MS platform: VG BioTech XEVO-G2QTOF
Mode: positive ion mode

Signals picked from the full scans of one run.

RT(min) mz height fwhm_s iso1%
1.60 135.945 1.5e2 2 -
1.60 190.071 1.2e2 2 -
1.60 146.082 3.5e2 4 -
1.60 130.050 2.4e2 5 -
1.61 291.953 2.0e2 3 -
1.61 128.107 1.9e2 2 -
1.61 335.934 2.1e2 2 -
1.61 111.010 1.6e2 4 -
1.62 130.048 2.7e2 12 -
1.62 287.981 1.4e2 4 -
1.63 202.950 2.8e2 1 -
1.63 291.950 1.7e2 2 -
1.63 332.141 1.5e2 4 -
1.64 143.957 2.6e2 1 -
1.64 130.006 1.6e2 3 -
1.64 115.040 1.3e2 2 -
1.64 202.141 1.7e2 2 -
1.64 346.127 1.5e2 4 -
1.65 344.090 6.6e2 5 -
1.65 202.957 2.3e2 2 -
1.65 157.015 1.8e2 9 -
1.65 155.034 1.4e2 3 -
1.65 186.958 2.9e2 4 -
1.65 277.064 1.9e2 3 -
1.65 110.009 1.4e2 2 -
1.65 184.983 1.5e2 5 -
1.66 211.063 3.3e2 7 -
1.66 148.058 1.9e2 4 -
1.66 113.964 1.8e2 6 -
1.66 130.010 1.7e2 6 -
1.66 292.025 1.4e2 4 -
1.66 344.077 1.4e2 4 -
1.69 130.967 5.6e2 6 -
1.69 230.141 2.3e2 3 -
1.69 128.107 1.3e2 6 -
1.69 147.025 1.4e2 2 -
1.69 244.082 1.3e2 4 -
1.70 135.946 1.9e2 4 -
1.70 202.953 3.6e2 6 -
1.70 182.985 2.2e2 7 -
1.71 188.095 1.8e2 3 -
1.71 186.962 1.7e2 2 -
1.71 174.110 1.5e2 2 -
1.72 277.069 4.8e2 3 -
1.72 128.949 3.6e2 6 -
1.72 144.127 1.6e2 5 -
1.72 171.991 1.2e2 2 -
1.74 319.213 4.2e2 4 -
1.74 202.145 3.0e2 6 -
1.74 333.060 2.0e2 6 -
1.75 130.964 3.7e2 4 -
1.75 293.032 2.3e2 3 -
1.76 182.081 4.2e2 5 -
1.76 188.093 2.9e2 9 -
1.76 239.113 1.8e2 4 -
1.76 174.114 1.7e2 5 -
1.76 123.045 1.2e2 6 -
1.77 145.048 3.0e2 9 -
1.77 101.023 2.4e2 5 -
1.77 111.081 2.4e2 2 -
1.77 165.054 2.2e2 8 -
1.77 278.128 2.0e2 8 -
1.77 116.069 2.0e2 12 -
1.79 228.124 3.8e2 6 -
1.79 498.200 3.7e2 7 -
1.79 308.271 2.0e2 6 -
1.79 145.052 1.8e2 9 -
1.80 418.210 4.8e2 6 -
1.80 142.049 3.1e2 8 -
1.80 93.069 2.7e2 5 -
1.80 167.079 2.1e2 7 -
1.80 206.008 1.5e2 11 -
1.80 140.071 1.2e2 7 -
1.84 328.132 4.7e2 8 -
1.84 632.259 2.5e2 6 -
1.84 130.087 2.1e2 7 -
1.84 158.080 1.6e2 14 -
1.86 416.201 4.2e2 5 -
1.86 307.082 2.8e2 7 -
1.86 149.023 2.5e2 2 -
1.86 206.103 1.7e2 4 -
1.86 157.050 1.3e2 9 -
1.86 202.142 1.2e2 8 -
1.87 399.074 3.2e2 6 -
1.87 153.053 2.1e2 7 -
1.87 179.074 1.2e2 11 -
1.88 86.096 6.1e2 3 -
1.88 174.074 3.2e2 7 -
1.88 156.064 3.2e2 9 -
1.88 146.061 3.1e2 4 -
1.88 238.094 1.8e2 4 -
1.88 260.113 1.4e2 3 -
1.89 188.128 5.2e2 4 -
1.89 212.092 2.5e2 5 -
1.89 206.013 1.6e2 12 -
1.90 202.181 3.2e2 3 -
1.90 158.003 2.8e2 7 -
1.90 98.060 2.1e2 5 -
1.91 143.033 3.8e2 6 -
1.91 349.077 2.0e2 5 -
1.91 171.994 1.5e2 12 -
1.91 82.064 1.3e2 8 -
1.92 152.055 3.4e2 5 -
1.93 186.077 6.4e2 6 -
1.93 267.099 2.4e2 4 -
1.93 169.046 1.6e2 6 -
1.93 412.044 1.5e2 6 -
1.93 130.005 1.4e2 11 -
1.96 151.041 2.5e2 6 -
1.96 138.055 1.3e2 8 -
1.97 346.115 4.0e2 5 -
1.97 129.054 2.3e2 12 -
1.97 179.083 1.8e2 8 -
1.97 123.045 1.6e2 9 -
1.97 166.050 1.2e2 6 -
1.98 184.061 6.4e2 3 -
1.98 216.089 3.1e2 8 -
1.98 514.227 2.5e2 6 -
1.98 182.984 2.3e2 6 -
1.98 151.037 2.2e2 11 -
1.98 153.126 1.9e2 6 -
1.98 147.064 1.8e2 8 -
1.98 182.082 1.5e2 5 -
1.99 302.086 6.7e2 5 -
1.99 165.057 4.9e2 9 -
1.99 211.059 4.2e2 6 -
1.99 151.034 2.0e2 13 -
1.99 148.059 2.0e2 8 -
1.99 205.064 1.8e2 7 -
1.99 426.024 1.8e2 6 -
1.99 257.159 1.8e2 8 -
1.99 397.176 1.5e2 3 -
2.01 165.053 7.0e2 5 -
2.01 395.133 2.6e2 7 -
2.01 150.054 1.7e2 10 -
2.02 211.064 4.5e2 11 -
2.02 181.095 3.1e2 7 -
2.02 467.052 2.2e2 3 -
2.02 313.088 2.0e2 10 -
2.02 176.093 1.9e2 4 -
2.02 436.126 1.4e2 8 -
2.04 193.071 6.1e2 8 -
2.04 353.139 5.3e2 7 -
2.04 230.102 5.1e2 5 -
2.04 338.180 4.6e2 5 -
2.04 353.088 3.8e2 10 -
2.04 163.060 1.9e2 7 -
2.04 163.085 1.3e2 7 -
2.04 239.106 1.3e2 11 -
2.05 353.133 6.8e2 9 -
2.05 119.048 4.9e2 5 -
2.05 145.049 4.0e2 7 -
2.05 85.028 2.8e2 6 -
2.05 605.233 2.2e2 7 -
2.09 303.085 7.1e2 7 -
2.09 432.213 5.7e2 6 -
2.09 127.038 3.5e2 4 -
2.09 490.226 2.8e2 3 -
2.09 195.111 2.6e2 7 -
2.09 318.042 2.6e2 6 -
2.09 423.133 2.2e2 10 -
2.09 460.224 2.1e2 8 -
2.09 361.087 1.4e2 7 -
2.09 149.026 1.3e2 9 -
2.10 181.087 3.8e2 2 -
2.10 153.054 2.9e2 7 -
2.10 399.073 2.3e2 6 -
2.10 172.095 2.0e2 3 -
2.10 113.963 1.4e2 9 -
2.10 149.019 1.4e2 5 -
2.11 349.091 3.0e2 3 -
2.11 158.076 1.9e2 7 -
2.11 365.142 1.6e2 5 -
2.11 339.156 1.2e2 5 -
2.12 476.119 2.9e2 12 -
2.12 225.079 2.8e2 12 -
2.12 182.078 2.0e2 6 -
2.12 143.039 1.7e2 5 -
2.12 135.066 1.4e2 9 -
2.13 271.075 4.3e2 4 -
2.13 326.145 2.6e2 4 -
2.13 195.073 2.4e2 5 -
2.13 184.986 1.7e2 4 -
2.13 221.095 1.4e2 5 -
2.14 138.090 6.5e2 5 -
2.14 202.951 3.6e2 12 -
2.14 182.116 3.0e2 4 -
2.14 130.006 2.2e2 3 -
2.14 113.061 2.2e2 11 -
2.14 694.263 1.5e2 6 -
2.15 150.072 4.8e2 4 -
2.15 533.203 4.4e2 3 -
2.15 141.957 4.1e2 7 -
2.15 325.137 3.9e2 3 -
2.15 127.573 2.5e2 4 -
2.15 128.948 2.3e2 4 -
2.15 195.066 2.0e2 10 -
2.16 144.100 5.4e2 4 -
2.16 467.156 2.1e2 3 -
2.16 152.072 2.0e2 7 -
2.16 169.050 1.7e2 23 -
2.16 313.091 1.7e2 11 -
2.16 346.158 1.5e2 10 -
2.16 111.044 1.5e2 21 -
2.17 190.105 5.4e2 6 -
2.17 158.001 3.8e2 9 -
2.17 411.068 3.6e2 7 -
2.17 182.988 3.2e2 6 -
2.17 177.101 2.9e2 2 -
2.17 337.096 2.3e2 8 -
2.17 459.157 1.8e2 8 -
2.17 467.064 1.5e2 2 -
2.17 259.121 1.3e2 5 -
2.17 341.132 1.3e2 2 -
2.18 458.166 6.2e2 3 -
2.18 353.086 4.8e2 6 -
2.18 121.084 3.5e2 3 -
2.18 157.048 2.5e2 8 -
2.18 206.117 1.8e2 9 -
2.18 678.177 1.6e2 8 -
2.18 450.222 1.4e2 4 -
2.18 329.195 1.4e2 4 -
2.19 113.057 1.9e2 8 -
2.19 658.161 1.9e2 4 -
2.19 111.021 1.8e2 17 -
2.19 373.112 1.6e2 5 -
2.19 256.156 1.4e2 4 -
2.20 225.088 5.7e2 3 -
2.20 305.118 3.3e2 4 -
2.20 186.960 1.6e2 21 -
2.20 331.079 3.3e2 8 -
2.20 206.044 2.9e2 5 -
2.20 184.058 2.4e2 5 -
2.20 169.977 2.3e2 4 -
2.20 147.067 1.9e2 8 -
2.23 251.141 5.6e2 4 -
2.23 247.128 4.8e2 3 -
2.23 198.076 3.8e2 4 -
2.23 201.113 2.1e2 5 -
2.23 141.054 1.8e2 6 -
2.24 458.156 7.2e2 7 -
2.24 190.146 3.9e2 4 -
2.24 291.083 2.3e2 10 -
2.24 163.071 2.3e2 3 -
2.25 382.037 4.7e2 4 24
2.25 153.055 3.2e2 6 -
2.25 245.094 1.7e2 3 -
2.25 335.117 1.4e2 5 -
2.26 209.084 3.6e2 4 -
2.26 147.043 2.8e2 4 -
2.26 200.095 2.3e2 2 -
2.26 139.074 1.8e2 4 -
2.26 293.105 1.6e2 4 -
2.26 85.028 1.5e2 10 -
2.26 102.014 1.3e2 5 -
2.26 289.087 5.9e2 4 -
2.26 246.098 3.5e2 3 -
2.26 107.049 3.0e2 5 -
2.26 209.097 2.6e2 8 -
2.26 131.048 2.2e2 4 -
2.26 199.061 1.7e2 4 -
2.26 182.078 1.6e2 5 -
2.26 97.027 1.2e2 15 -
2.27 512.203 3.9e2 4 -
2.27 113.963 1.3e2 5 -
2.28 121.064 5.7e2 4 -
2.28 138.092 3.5e2 5 -
2.28 327.048 2.6e2 3 -
2.28 173.080 1.9e2 11 -
2.29 474.106 6.2e2 4 47
2.29 158.070 5.6e2 4 -
2.29 182.985 3.2e2 27 -
2.29 337.144 1.7e2 5 -
2.31 341.124 6.0e2 3 -
2.31 182.117 5.4e2 3 -
2.31 221.080 3.8e2 6 -
2.31 127.076 3.2e2 9 -
2.31 395.136 2.6e2 4 -
2.31 530.199 2.4e2 4 -
2.31 304.137 1.9e2 7 -
2.32 221.085 2.7e2 9 -
2.32 179.071 2.7e2 3 -
2.32 155.069 2.0e2 7 -
2.32 133.028 1.7e2 6 -
2.32 307.127 1.3e2 7 -
2.33 376.133 6.5e2 7 -
2.33 183.064 5.4e2 8 -
2.33 359.136 4.0e2 4 -
2.33 357.132 3.2e2 7 -
2.33 200.094 2.9e2 6 -
2.33 416.111 2.6e2 4 -
2.33 109.065 2.4e2 5 -
2.33 190.141 1.5e2 7 -
2.34 256.152 5.2e2 7 -
2.34 142.121 1.4e2 6 -
2.37 148.058 1.8e2 15 -
2.37 196.066 1.4e2 4 -
2.38 345.095 1.4e2 8 -
2.39 331.074 5.2e2 7 -
2.39 456.143 3.1e2 10 -
2.39 358.129 2.3e2 7 -
2.40 169.050 6.3e2 3 -
2.40 169.978 2.1e2 16 -
2.40 338.179 1.8e2 3 -
2.40 208.133 1.8e2 2 -
2.40 355.111 1.4e2 9 -
2.40 211.060 1.3e2 7 -
2.41 369.998 4.7e2 4 -
2.41 201.073 2.6e2 7 -
2.41 202.107 2.4e2 4 -
2.41 153.055 2.3e2 3 -
2.41 151.073 1.9e2 4 -
2.42 156.065 5.0e2 2 -
2.42 256.157 2.9e2 4 -
2.42 369.121 1.3e2 7 -
2.44 674.137 3.8e2 9 -
2.44 177.052 3.6e2 8 -
2.44 335.112 3.0e2 7 -
2.44 623.210 2.1e2 3 -
2.44 127.035 2.0e2 7 -
2.45 676.158 2.6e2 6 -
2.45 357.162 2.5e2 11 -
2.45 317.098 2.5e2 9 -
2.45 675.165 2.1e2 14 -
2.45 762.102 2.1e2 5 -
2.47 298.159 2.0e2 5 -
2.50 705.160 5.6e2 5 -
2.50 171.099 3.2e2 8 -
2.50 193.070 2.5e2 4 -
2.50 219.050 1.7e2 5 -
2.50 129.055 1.6e2 7 -
2.51 158.001 4.5e2 16 -
2.51 677.241 4.2e2 1 -
2.51 194.118 3.9e2 2 -
2.51 141.960 2.9e2 7 -
2.51 530.191 2.4e2 4 -
2.51 341.071 2.0e2 5 -
2.51 113.963 1.9e2 9 -
2.51 710.178 1.9e2 7 -
2.51 319.092 1.3e2 8 -
2.52 661.161 5.0e2 2 -
2.53 365.127 2.5e2 2 -
2.53 707.169 1.9e2 6 -
2.53 224.090 1.6e2 3 -
2.54 674.160 5.3e2 9 -
2.54 178.056 1.9e2 5 -
2.54 705.190 1.7e2 7 -
2.54 417.210 1.6e2 4 -
2.54 316.139 1.2e2 4 -
2.55 154.086 5.2e2 3 -
2.55 295.058 1.8e2 4 -
2.55 199.061 2.7e2 4 -
2.55 153.053 1.9e2 5 -
2.55 154.991 1.7e2 10 -
2.55 151.076 1.5e2 6 -
2.55 170.080 1.4e2 10 -
2.55 235.139 1.3e2 5 -
2.56 336.118 4.0e2 6 -
2.56 209.154 2.9e2 6 -
2.56 233.149 1.9e2 3 -
2.58 213.075 4.2e2 4 -
2.58 204.030 3.9e2 4 -
2.58 527.189 2.8e2 4 -
2.58 659.180 1.4e2 8 -
2.58 393.172 1.4e2 4 -
2.58 195.062 1.4e2 7 -
2.59 281.099 5.9e2 4 -
2.59 141.960 2.6e2 6 -
2.59 319.139 2.4e2 5 -
2.59 131.070 2.0e2 4 -
2.59 346.039 1.7e2 3 -
2.60 113.059 6.5e2 5 -
2.60 438.127 3.0e2 6 -
2.60 152.075 2.1e2 7 -
2.60 182.085 1.7e2 7 -
2.60 202.947 1.3e2 5 -
2.61 707.185 3.9e2 11 -
2.61 747.160 2.3e2 4 -
2.61 332.135 1.7e2 5 -
2.63 169.123 4.5e2 6 -
2.63 710.220 3.7e2 4 -
2.63 692.198 3.6e2 4 -
2.63 115.075 3.4e2 4 -
2.63 711.206 3.1e2 7 -
2.63 169.977 3.0e2 3 -
2.63 443.224 2.7e2 3 -
2.63 181.085 2.7e2 8 -
2.63 111.019 2.6e2 4 -
2.63 117.091 1.5e2 12 -
2.64 186.956 4.2e2 5 -
2.64 143.107 2.9e2 5 -
2.64 289.107 2.6e2 3 -
2.64 334.152 2.6e2 4 -
2.64 166.087 2.3e2 3 -
2.64 182.987 1.8e2 4 -
2.64 692.165 1.7e2 6 -
2.64 127.073 1.6e2 6 -
2.65 710.191 5.7e2 6 -
2.65 193.070 2.6e2 5 -
2.65 689.180 1.8e2 11 -
